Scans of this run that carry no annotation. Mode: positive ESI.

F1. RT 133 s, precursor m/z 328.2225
m/z          Rel. Int.
=========================
84.0760      2
86.0932      7
114.0890     7
116.0682     25
117.0702     2
120.0781     9
136.0760     3
183.1456     4
185.1628     9
186.1669     3
196.1341     13
197.1385     3
211.1439     5
212.1450     3
213.1590     30
214.1583     6
215.1382     18
216.1392     2
229.1524     3
265.2516     2
280.1671     3
311.2975     2
318.1685     3
318.6552     4
322.1460     2
326.1805     3
326.2100     7
328.2226     100

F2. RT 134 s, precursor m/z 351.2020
m/z          Rel. Int.
=========================
86.0923      7
116.0679     4
120.0631     2
120.0797     2
121.0364     2
123.0526     23
124.0744     2
129.0964     3
132.1053     2
167.0854     2
171.1126     2
187.1420     2
190.0930     3
201.1227     4
218.0903     4
229.1541     27
234.1057     2
238.1245     2
305.1860     2
313.1747     2
340.1843     2
343.1671     2
343.2023     2
343.6869     2
349.1411     3
349.1877     4
349.6565     2
351.2025     100

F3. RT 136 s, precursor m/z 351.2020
m/z          Rel. Int.
=========================
86.0926      48
88.0371      19
104.0510     16
114.0524     22
116.0675     18
118.0833     19
120.0779     44
121.0354     27
123.0557     38
136.0744     46
143.0680     17
143.1158     57
165.0543     28
170.0571     18
171.1085     22
173.1117     21
175.1212     21
182.0781     44
229.1538     38
235.1072     35
239.1220     17
244.1693     32
263.1344     17
298.6774     16
345.1851     17
349.1412     26
349.1838     100
349.6824     24

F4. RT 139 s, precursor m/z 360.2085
m/z          Rel. Int.
=========================
86.0929      54
102.9541     18
110.0683     22
115.0844     19
116.0681     17
118.0836     32
120.0793     41
129.0999     22
180.1019     19
183.1113     44
198.0880     18
200.1249     39
213.1170     23
215.1367     37
217.1183     30
217.1518     37
228.1352     45
229.1202     29
239.0930     18
243.1327     69
245.1305     22
247.1216     18
358.1551     29
358.2062     22
358.2380     24
358.6615     18
358.7054     31
360.2111     100

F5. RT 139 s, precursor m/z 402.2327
m/z          Rel. Int.
=========================
86.0917      7
102.0492     6
110.0706     10
116.0672     13
129.0987     9
130.0544     5
132.0966     5
136.0742     7
137.0778     5
145.0967     6
187.1021     8
211.1256     5
212.1013     6
212.1347     6
215.1367     6
225.1046     7
235.1198     5
239.1179     5
243.1373     8
272.1233     5
289.1508     6
383.1859     7
391.1985     6
400.1211     5
400.2042     25
400.2459     7
400.2601     8
402.2329     100

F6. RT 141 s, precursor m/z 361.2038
m/z          Rel. Int.
=========================
86.0925      25
101.0681     7
102.0507     7
116.0675     10
120.0790     46
129.1011     6
158.0936     19
172.1029     8
175.1162     11
176.1047     14
177.0974     6
197.1281     7
201.1248     16
215.1135     17
221.1283     100
229.1167     28
232.1388     12
242.1528     8
243.1288     12
245.1300     6
249.1206     37
250.1258     10
310.6787     15
311.1800     6
328.1978     11
345.2219     15
352.1982     8
361.2049     50

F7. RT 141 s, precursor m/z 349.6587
m/z          Rel. Int.
=========================
86.0936      27
104.0554     19
110.0687     27
116.0676     36
120.0811     20
129.1023     18
132.0760     21
159.0926     18
170.0574     100
193.0941     17
203.1211     17
204.1116     15
218.1217     17
226.1154     16
231.1124     30
233.1603     16
246.1038     17
266.1200     24
269.1096     46
292.1319     16
332.1276     28
334.8796     16
341.1432     71
342.1503     23
347.1785     16
348.0728     19
348.1506     30
349.6588     94

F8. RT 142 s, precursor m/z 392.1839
m/z          Rel. Int.
=========================
86.0940      17
110.0710     10
116.0665     16
120.0774     34
129.1008     12
143.1207     11
204.0866     8
216.0875     93
217.0904     20
218.1066     9
225.0621     8
230.1046     9
231.1126     12
240.0871     40
241.0887     21
245.1113     77
246.0994     11
246.1143     11
247.1171     9
276.1393     8
277.1264     15
279.1363     9
300.1113     47
301.1045     10
384.1688     13
390.1565     10
390.2033     24
392.1797     100

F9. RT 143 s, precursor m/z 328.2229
m/z          Rel. Int.
=========================
84.0426      1
86.0939      16
97.0615      1
100.0737     2
110.0697     2
116.0683     14
117.0701     2
120.0804     1
136.0729     6
168.1367     2
169.1360     2
183.1454     3
185.1627     4
196.1332     2
197.1274     4
211.1433     5
213.1193     2
213.1585     40
214.1632     8
215.1377     29
216.1435     2
229.1540     10
230.1585     3
265.2505     2
311.2992     1
326.1761     2
326.2078     2
328.2229     100

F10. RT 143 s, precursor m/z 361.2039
m/z          Rel. Int.
=========================
86.0941      26
116.0685     11
120.0784     41
129.0985     4
143.1121     4
158.0920     11
173.0955     5
175.1185     13
176.1050     12
177.0990     9
183.1101     5
200.1226     4
201.1210     8
205.0973     5
215.1142     12
215.1408     6
221.1271     100
222.1286     11
229.1177     12
230.1159     4
243.1331     18
245.1341     9
249.1207     41
250.1250     7
310.6779     6
345.2182     9
359.2310     10
361.2037     40

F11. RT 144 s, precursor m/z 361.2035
m/z          Rel. Int.
=========================
86.0939      22
116.0687     8
120.0784     52
129.1033     6
132.0972     10
158.0904     19
175.1194     10
176.1049     14
177.0990     7
201.1218     13
215.1144     7
217.1323     9
221.1275     100
222.1329     19
229.1178     26
232.1403     8
243.1273     7
247.1256     5
249.1219     37
276.1345     9
310.6768     14
311.1806     11
328.1974     7
345.2237     7
352.1960     16
359.1701     7
359.2291     8
361.2018     46

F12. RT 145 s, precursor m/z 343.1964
m/z          Rel. Int.
=========================
86.0935      93
116.0683     100
136.0717     31
147.1102     17
151.0420     19
171.1095     15
183.1033     16
190.0857     16
195.1100     18
199.1770     36
201.1187     21
213.1232     16
227.1718     77
229.1546     68
239.1472     36
240.1078     17
247.0535     18
261.1759     17
267.1362     29
280.0717     17
288.1653     16
305.1910     16
309.1475     43
326.1112     21
326.1625     41
333.1687     17
341.1675     28
343.1972     62

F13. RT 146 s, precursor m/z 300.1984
m/z          Rel. Int.
=========================
86.0930      34
93.0668      12
103.0760     10
116.0673     15
128.0718     10
130.0450     13
132.0806     20
141.0643     22
143.0715     11
143.0923     15
156.1032     10
159.0873     34
166.0563     10
169.0600     11
184.0942     21
189.1226     10
193.1369     27
201.1257     11
213.1589     12
216.7718     16
229.1526     11
234.1817     15
237.1179     13
250.1575     11
254.1484     19
282.1397     10
285.1187     21
300.2001     100

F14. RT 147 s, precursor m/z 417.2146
m/z          Rel. Int.
=========================
74.9603      7
86.0927      31
116.0679     25
132.1037     10
136.0742     11
143.1156     11
155.0791     14
173.0895     45
187.0642     8
189.1221     12
197.0939     7
201.1206     10
215.1367     11
217.1340     15
229.1184     21
242.1460     8
245.1265     19
270.1446     54
283.0972     8
286.1476     7
303.1386     10
304.1491     11
398.1723     7
398.6825     9
399.1984     9
407.6930     10
415.2383     9
417.2145     100

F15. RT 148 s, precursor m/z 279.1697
m/z          Rel. Int.
=========================
84.0789      7
86.0930      8
87.0957      3
98.0643      3
103.0516     7
107.0439     3
112.0891     3
116.0657     3
120.0784     100
121.0838     14
132.1013     11
140.0832     3
146.0636     6
157.0728     3
171.0722     3
195.0107     3
198.0673     3
211.0952     3
220.1104     3
225.0880     3
233.1400     3
233.1633     4
236.0694     3
238.1058     3
248.8109     3
257.1750     3
269.1353     3
279.1727     55

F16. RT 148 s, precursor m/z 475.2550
m/z          Rel. Int.
=========================
86.0930      33
136.0749     26
137.0768     15
169.1284     16
187.1086     12
190.0491     16
195.0875     10
195.1161     12
197.1275     33
198.1273     10
200.1261     10
215.1372     19
229.1129     10
230.0846     12
233.1274     31
235.1414     11
259.1081     31
260.1120     11
279.1336     21
357.1871     12
358.1777     72
359.1790     27
360.1948     43
361.1997     20
464.7275     13
472.7475     11
473.2372     100
475.2568     95

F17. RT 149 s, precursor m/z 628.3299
m/z          Rel. Int.
=========================
127.0816     2
155.0802     12
159.0774     3
169.0930     3
173.0899     3
183.1478     2
186.1220     21
197.1256     6
214.1174     6
243.1302     13
256.1304     6
257.1355     3
261.1448     3
284.1230     25
285.1270     4
300.1525     2
302.1431     4
318.1681     4
397.2062     3
415.2185     100
416.2206     19
417.2236     5
514.2810     3
612.3148     3
623.9386     2
625.3049     4
626.3159     2
628.3301     64

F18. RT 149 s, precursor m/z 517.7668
m/z          Rel. Int.
=========================
110.0664     9
115.0837     10
116.0683     31
127.0851     10
166.0991     16
209.0534     9
211.1091     15
215.1359     11
217.1334     10
229.1556     40
230.0779     11
230.1121     100
235.1107     10
247.1140     9
295.1244     11
343.1989     12
350.1035     10
358.7789     13
400.2018     10
403.2156     9
405.0973     10
407.2252     11
423.2528     12
482.1912     12
498.4734     12
498.4980     19
515.2734     18
516.2570     19

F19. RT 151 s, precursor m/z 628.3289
m/z          Rel. Int.
=========================
132.1013     4
155.0806     11
159.0743     5
169.1334     3
186.1217     5
187.0655     10
197.1263     8
211.1068     4
213.1223     5
215.1350     4
217.1196     4
243.1344     15
284.1266     31
285.1223     5
300.1490     4
318.1621     6
373.1961     4
387.1524     4
397.2166     4
415.2180     100
416.2234     19
417.2210     4
497.2386     5
533.7302     4
623.5963     4
625.3157     4
626.8036     5
628.3301     87

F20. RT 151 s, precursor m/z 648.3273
m/z          Rel. Int.
=========================
110.0580     6
128.0715     5
162.0531     6
174.0741     6
181.0440     7
181.0998     5
187.1422     10
196.0942     6
197.0614     5
213.1233     12
215.1398     10
219.1337     7
231.1324     100
232.1333     15
239.1060     5
281.1107     15
299.1227     34
300.1171     6
302.1733     7
314.1684     17
317.1316     15
318.1390     6
328.1884     5
433.2657     10
487.7527     5
645.3354     5
646.3444     7
648.3197     20

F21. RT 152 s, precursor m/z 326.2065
m/z          Rel. Int.
=========================
86.0940      28
98.0559      8
115.0831     9
116.0688     28
120.0808     13
129.0981     7
130.0878     7
136.0766     7
150.0521     6
154.1229     6
157.0936     5
165.0654     10
179.0411     12
181.0980     14
195.1147     10
196.0727     7
208.0582     26
211.1481     11
213.1609     27
229.1543     96
263.1597     6
279.1335     6
309.1309     6
311.1582     11
311.1959     21
324.1716     13
324.6881     6
326.2070     100

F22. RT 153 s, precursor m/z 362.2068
m/z          Rel. Int.
=========================
86.0941      3
100.0731     4
116.0678     53
117.0700     4
120.0786     99
121.0841     7
130.0627     2
131.0472     4
158.0934     2
185.0969     3
198.1161     2
201.1405     13
202.1217     5
219.1454     3
229.1487     6
230.1155     15
245.1234     4
246.1233     2
247.1437     87
248.1465     18
249.1462     2
263.1393     42
264.1407     8
265.1512     4
345.1824     9
346.1800     3
360.1946     10
362.2069     100

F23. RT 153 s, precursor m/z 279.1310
m/z          Rel. Int.
=========================
83.0820      6
85.0811      6
86.0939      54
114.0524     9
116.0670     10
120.0770     7
132.1024     5
136.0487     6
139.1129     5
146.0553     6
158.0591     5
166.0444     27
166.0892     5
184.0556     8
185.1629     7
186.1063     6
191.0231     6
209.1235     6
225.1351     6
226.1539     7
233.1504     5
234.0739     6
240.0747     6
245.2332     5
256.0973     8
261.0930     7
262.1518     7
279.1317     100

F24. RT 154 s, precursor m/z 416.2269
m/z          Rel. Int.
=========================
86.0928      19
89.0560      14
115.0837     14
116.0709     27
126.0887     15
127.0833     24
143.1178     15
171.0787     14
171.1135     12
176.1071     14
177.1137     28
187.0665     12
202.1017     28
203.0823     13
215.1354     16
216.1228     44
229.1528     21
247.1095     15
259.1133     12
284.1799     14
300.1300     29
310.1824     13
341.2343     14
368.1967     12
398.1310     13
399.2311     13
414.7183     22
416.2302     100

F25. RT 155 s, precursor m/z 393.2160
m/z          Rel. Int.
=========================
84.0772      19
86.0940      68
101.0672     23
116.0673     74
120.0783     100
129.1029     19
130.0878     17
136.0782     24
165.1052     23
185.1001     19
201.1192     18
226.1554     58
230.1577     17
233.0989     17
243.1313     21
249.1533     31
250.1615     20
261.0907     55
263.1392     38
265.1522     21
271.1008     19
277.1523     30
278.1222     18
362.1812     19
363.1627     20
383.2061     19
390.7030     19
391.1922     29

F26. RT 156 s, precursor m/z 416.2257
m/z          Rel. Int.
=========================
86.0920      100
116.0706     46
127.0877     20
141.1002     21
142.0605     22
147.0637     20
157.1304     39
170.0595     16
172.0888     27
185.1639     16
185.9624     16
199.1844     23
202.1055     44
205.0953     22
213.1514     18
215.1376     24
217.1138     19
229.1116     16
251.1006     19
258.1479     16
261.0320     16
286.1366     20
294.0123     37
300.1448     54
301.1429     16
310.1630     26
312.0223     21
416.2247     82

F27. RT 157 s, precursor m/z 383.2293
m/z          Rel. Int.
=========================
86.0919      35
116.0671     45
120.0749     17
127.0851     44
129.0990     21
133.0676     16
146.0651     16
152.0643     22
155.0782     100
188.0621     16
221.0901     21
229.1545     22
240.1692     77
246.0844     15
251.1322     17
265.1213     21
268.1659     97
269.1680     27
303.1684     22
331.2157     24
338.2126     20
346.1851     21
348.1369     24
368.1707     16
372.6891     18
381.1845     31
381.2166     35
383.2305     80

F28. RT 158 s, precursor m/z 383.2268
m/z          Rel. Int.
=========================
86.0939      61
116.0664     24
121.0842     13
126.1272     9
127.0849     41
128.0831     9
136.0741     40
143.1212     9
155.0779     54
156.0829     24
169.1348     10
211.0127     11
215.1441     29
216.1319     10
229.1520     16
240.1672     17
246.1316     11
252.1132     11
268.1637     100
272.1653     10
286.2441     10
288.1155     11
350.1732     11
363.1779     15
366.7024     10
381.1613     11
381.2140     10
383.2293     63

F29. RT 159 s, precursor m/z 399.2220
m/z          Rel. Int.
=========================
86.0930      72
116.0673     52
121.0815     22
129.0997     19
131.1156     16
143.1127     16
159.0904     17
167.1229     23
169.0493     15
171.0757     38
187.1091     24
212.1352     20
213.1209     14
229.1576     24
256.1446     18
257.1641     16
284.1576     100
300.1718     15
327.1211     14
381.2132     17
383.2524     18
389.2334     17
389.6810     14
391.2127     16
392.1588     14
397.1562     16
397.2036     26
397.7112     14

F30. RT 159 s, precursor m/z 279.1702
m/z          Rel. Int.
=========================
81.0676      3
86.0926      18
98.0941      3
98.9756      3
113.0288     3
116.0687     6
120.0557     4
120.0783     100
121.0795     7
129.0978     4
149.0140     3
149.0706     3
166.0831     6
167.0888     4
171.1251     3
179.1181     4
197.1451     4
201.1110     3
232.0754     3
233.1606     4
236.1639     3
243.1048     3
244.0755     3
255.8278     3
262.1684     5
266.0954     4
275.1412     3
279.1711     66

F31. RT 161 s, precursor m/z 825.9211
m/z          Rel. Int.
=========================
110.0562     29
154.1293     14
196.0948     11
213.1212     23
231.1314     100
257.2027     12
258.1439     13
268.1675     22
284.1606     13
288.1023     13
299.1200     22
317.1325     14
363.1361     12
386.1924     11
389.2144     11
413.2501     11
481.2274     11
521.1584     12
559.0325     11
620.8329     11
664.7375     12
701.7428     11
718.5401     11
755.3983     11
770.4393     12
788.4375     17
817.9446     14
825.9204     54

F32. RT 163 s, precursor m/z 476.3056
m/z          Rel. Int.
=========================
84.0781      9
86.0942      21
89.0567      28
110.0681     15
120.0789     24
123.1144     10
133.0838     31
134.0846     9
177.1159     18
185.1664     11
187.1024     8
216.1218     9
217.0882     10
231.0937     15
233.1103     9
260.1022     10
337.1422     11
338.1584     11
343.7821     9
362.1732     9
431.2227     13
454.1841     9
459.2783     51
460.2843     11
473.2142     9
474.2283     38
474.2821     25
476.3058     100

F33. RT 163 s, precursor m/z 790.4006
m/z          Rel. Int.
=========================
190.0782     11
213.1218     9
214.1293     14
216.0887     9
221.0932     8
229.1537     10
231.1348     100
232.1372     14
275.1191     11
281.1120     21
299.1140     13
317.1293     11
318.1459     12
363.2124     10
398.2462     12
486.5672     9
510.3192     9
540.3913     10
565.2524     10
576.7324     9
621.6367     9
629.2589     10
637.3098     9
680.7404     11
717.4141     12
787.3853     11
788.4260     10
790.3994     38

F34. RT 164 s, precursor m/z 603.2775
m/z          Rel. Int.
=========================
86.0957      13
136.0741     19
147.0743     11
183.1504     17
197.1278     15
199.1074     20
211.1450     35
215.1412     17
218.1515     13
219.0772     20
229.1522     18
230.1148     13
233.1286     26
243.1261     14
244.0897     13
261.1237     19
296.0884     19
338.1815     11
344.1420     11
358.2095     11
457.1877     14
471.2404     20
489.2315     11
512.2792     13
600.2798     13
600.3310     36
601.3372     22
603.2798     100

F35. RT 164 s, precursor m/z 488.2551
m/z          Rel. Int.
=========================
86.0924      14
104.0482     9
116.0661     24
120.0794     12
136.0714     15
147.0799     10
183.1474     12
184.1489     9
211.1429     14
215.1380     14
217.1322     14
226.1155     10
229.1415     8
244.1262     25
245.1305     10
259.1058     11
279.1354     18
339.1569     9
341.1839     20
372.1894     28
374.2086     11
375.2075     11
453.7122     9
472.2479     11
485.2655     11
486.2402     10
486.2928     14
488.2492     100

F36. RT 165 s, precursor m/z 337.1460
m/z          Rel. Int.
=========================
84.0768      41
86.0910      23
116.0689     37
120.0809     35
129.0982     26
156.1306     34
159.0875     23
160.1092     25
163.0887     23
166.0875     37
175.1083     25
182.8838     28
223.1102     39
229.0221     21
229.1055     25
241.1099     28
267.1122     22
269.0798     32
277.1677     25
282.2380     25
290.1361     36
291.1300     26
296.1310     28
305.6668     25
313.1387     26
316.1349     60
335.1509     52
337.1440     100

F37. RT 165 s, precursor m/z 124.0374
m/z          Rel. Int.
=========================
101.9324     5
113.9635     7
122.0086     8
124.0366     100

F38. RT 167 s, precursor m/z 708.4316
m/z          Rel. Int.
=========================
166.0769     6
171.1162     16
171.1466     9
197.1293     13
199.1037     20
199.1448     7
213.1228     65
214.1295     5
217.1159     6
233.1665     6
280.1670     8
296.1958     10
298.1774     27
299.1799     8
352.2255     5
379.2389     5
395.2779     7
397.2460     43
398.2513     9
468.3178     17
496.3160     37
497.3042     6
589.1823     6
704.8401     9
705.3455     15
706.3280     6
706.3690     11
708.4302     100

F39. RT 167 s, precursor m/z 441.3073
m/z          Rel. Int.
=========================
110.0686     6
116.0680     12
120.0761     3
126.0525     3
140.1401     5
167.1566     3
168.1426     3
183.1460     4
185.0904     3
185.1322     2
185.1645     7
186.1277     2
195.1477     12
196.1311     8
197.1289     3
199.1088     2
213.1171     6
213.1587     11
229.1537     18
230.1148     4
298.2508     19
310.2764     3
326.2441     30
330.2017     3
438.7248     5
439.1619     3
439.2763     4
441.3067     100

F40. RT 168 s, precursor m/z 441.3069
m/z          Rel. Int.
=========================
86.0944      8
116.0691     15
118.0810     3
129.1004     3
130.0498     3
167.1391     4
168.1397     4
173.0934     4
184.0733     3
185.1656     10
195.0818     4
195.1487     15
196.1326     11
213.1142     3
213.1581     19
215.1417     6
229.1528     18
230.1164     8
267.1708     4
298.2492     14
326.2058     3
326.2443     19
327.2469     7
387.7920     4
432.2283     3
439.2159     3
439.2945     5
441.3069     100

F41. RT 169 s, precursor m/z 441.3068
m/z          Rel. Int.
=========================
86.0916      2
114.0885     4
116.0661     5
120.0795     5
140.1431     2
155.0810     2
167.0870     2
168.1353     3
183.1525     2
185.1637     8
195.1486     13
196.1340     5
199.1825     3
213.1195     2
213.1551     7
215.1390     7
229.1548     13
230.1154     9
283.1763     2
298.2472     13
326.2435     23
327.2469     4
328.1632     2
356.6599     2
394.0959     2
405.1540     2
439.2997     2
441.3069     100

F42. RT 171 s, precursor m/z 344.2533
m/z          Rel. Int.
=========================
86.0931      59
116.0672     31
116.1049     16
120.0806     34
132.0996     23
141.0626     17
183.1453     24
185.1628     21
195.9209     12
199.1406     16
199.1801     48
213.1600     94
214.1594     33
227.1748     100
228.1914     16
229.1533     17
230.1490     13
231.1683     42
232.1734     16
245.1850     29
261.1432     13
276.1578     15
279.1304     13
326.1432     13
340.1908     13
342.1714     25
342.2343     43
344.2545     90

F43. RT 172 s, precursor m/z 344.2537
m/z          Rel. Int.
=========================
86.0936      100
116.0669     18
119.0823     10
130.0451     16
138.0504     15
144.1028     13
160.1317     12
183.1549     13
184.1091     10
185.1639     17
199.1061     9
199.1445     10
199.1771     69
211.1455     10
213.1586     75
214.1684     11
227.1398     47
227.1732     92
228.1773     23
231.1664     23
245.1820     13
257.1858     10
282.1364     10
296.1235     13
325.1793     19
326.2347     10
342.2362     39
344.2552     72

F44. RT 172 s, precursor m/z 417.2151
m/z          Rel. Int.
=========================
86.0933      95
116.0667     34
120.0772     41
127.0832     54
155.0811     66
169.1320     19
171.1143     22
189.0706     13
196.1291     13
200.1456     19
201.1184     19
213.0673     15
215.1183     13
215.1418     22
234.1232     13
245.1035     15
253.0996     24
263.1395     26
268.1124     13
302.1484     68
310.1820     18
354.1397     22
396.1664     14
400.1579     19
411.7109     24
415.2344     51
415.2946     17
417.2159     100

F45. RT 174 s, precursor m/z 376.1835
m/z          Rel. Int.
=========================
86.0939      12
110.0649     3
116.0672     7
120.0788     7
130.0505     4
131.0857     4
133.0938     4
136.0776     4
143.1172     4
162.0501     4
171.1119     4
189.0649     4
197.1295     3
202.1173     5
225.1375     4
226.0782     5
233.1296     9
235.0908     3
245.0822     4
251.1421     6
260.0597     4
261.1536     5
279.1305     18
283.1362     3
288.1067     3
365.6792     5
374.1963     4
376.1841     100

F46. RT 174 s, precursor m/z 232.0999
m/z          Rel. Int.
=========================
86.0939      16
112.0929     10
116.0644     11
117.0340     100
118.0388     21
119.0337     14
130.0623     11
132.0821     11
148.0384     10
157.0994     16
158.0778     11
159.0947     9
168.9746     23
170.0589     10
172.0576     9
174.0879     9
182.0109     13
184.0935     82
185.1039     8
189.1062     10
190.9785     10
195.1202     20
196.0739     8
210.1037     17
216.1010     23
220.0769     10
221.0983     14
232.1012     51

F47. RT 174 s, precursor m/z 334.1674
m/z          Rel. Int.
=========================
86.0945      19
116.0670     22
117.0674     16
120.0785     42
133.0289     24
156.0793     15
159.0917     24
171.1124     20
174.1368     17
190.0332     21
193.0989     16
201.1192     19
204.1458     15
206.1026     19
207.0974     15
222.1785     17
227.1040     16
240.1623     63
269.1707     19
287.0886     19
288.1638     32
314.1891     21
315.1856     17
316.1509     16
319.1106     23
319.8648     15
332.2317     20
334.1703     100

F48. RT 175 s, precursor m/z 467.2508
m/z          Rel. Int.
=========================
86.0926      44
116.0670     70
120.0806     26
127.0877     16
136.0760     18
159.0901     18
171.1087     17
188.0715     18
209.1360     19
211.1394     14
213.1225     31
215.1305     31
217.1400     14
221.1237     13
225.1218     45
241.0468     14
249.1362     19
264.1806     13
269.1293     23
295.1698     15
299.1314     15
352.1860     100
353.1874     17
421.2159     20
459.9995     13
464.2490     25
465.1870     17
465.2650     33

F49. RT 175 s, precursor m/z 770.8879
m/z          Rel. Int.
=========================
110.0686     16
120.0779     17
189.0846     20
207.1024     20
207.1343     16
209.0941     16
244.1336     27
246.1021     21
255.1102     18
268.1775     19
355.0998     15
361.1755     62
362.1839     30
404.1795     17
414.2592     18
421.1779     39
433.0404     16
503.2403     19
522.5224     23
524.2236     18
580.2983     23
639.1583     16
646.2152     17
667.3203     17
692.3174     21
768.3176     17
769.3098     19
770.8899     100

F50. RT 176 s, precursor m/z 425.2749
m/z          Rel. Int.
=========================
86.0934      6
116.0677     15
120.0767     4
169.1306     13
170.1373     3
183.1484     20
187.0833     3
197.1274     9
201.1226     3
211.1426     63
212.1466     3
213.1233     10
215.1391     10
264.1479     3
274.1106     3
282.2176     8
283.1430     3
292.1336     3
310.2120     56
311.2144     9
312.1830     4
335.6557     3
402.6984     3
422.6830     6
423.1839     4
423.2344     6
423.7455     3
425.2758     100

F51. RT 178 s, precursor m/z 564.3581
m/z          Rel. Int.
=========================
89.0549      12
116.0692     11
120.0784     26
129.1027     14
133.0821     24
169.1329     9
177.1121     19
183.1506     8
212.1135     8
215.1373     10
249.0927     10
253.1021     10
266.1535     8
273.1190     8
311.2093     15
326.1666     8
334.1537     8
385.2246     8
413.2231     9
424.2867     8
448.2021     8
451.2040     8
452.2873     14
472.2482     8
547.3322     23
561.3209     12
562.2925     24
564.3604     100

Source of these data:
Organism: Mus musculus
MS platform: maXis
Preparation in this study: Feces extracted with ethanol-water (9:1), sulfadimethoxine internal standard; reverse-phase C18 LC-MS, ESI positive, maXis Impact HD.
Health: NASH, HCC, no IgA
Extract: ethanol-water (9:1)
Strain: C57Bl/6
Treatment: high-fat diet
Antibiotics: none
Time: 11 months
Genotype: Iga knockout
Method: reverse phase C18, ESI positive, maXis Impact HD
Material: feces
Title: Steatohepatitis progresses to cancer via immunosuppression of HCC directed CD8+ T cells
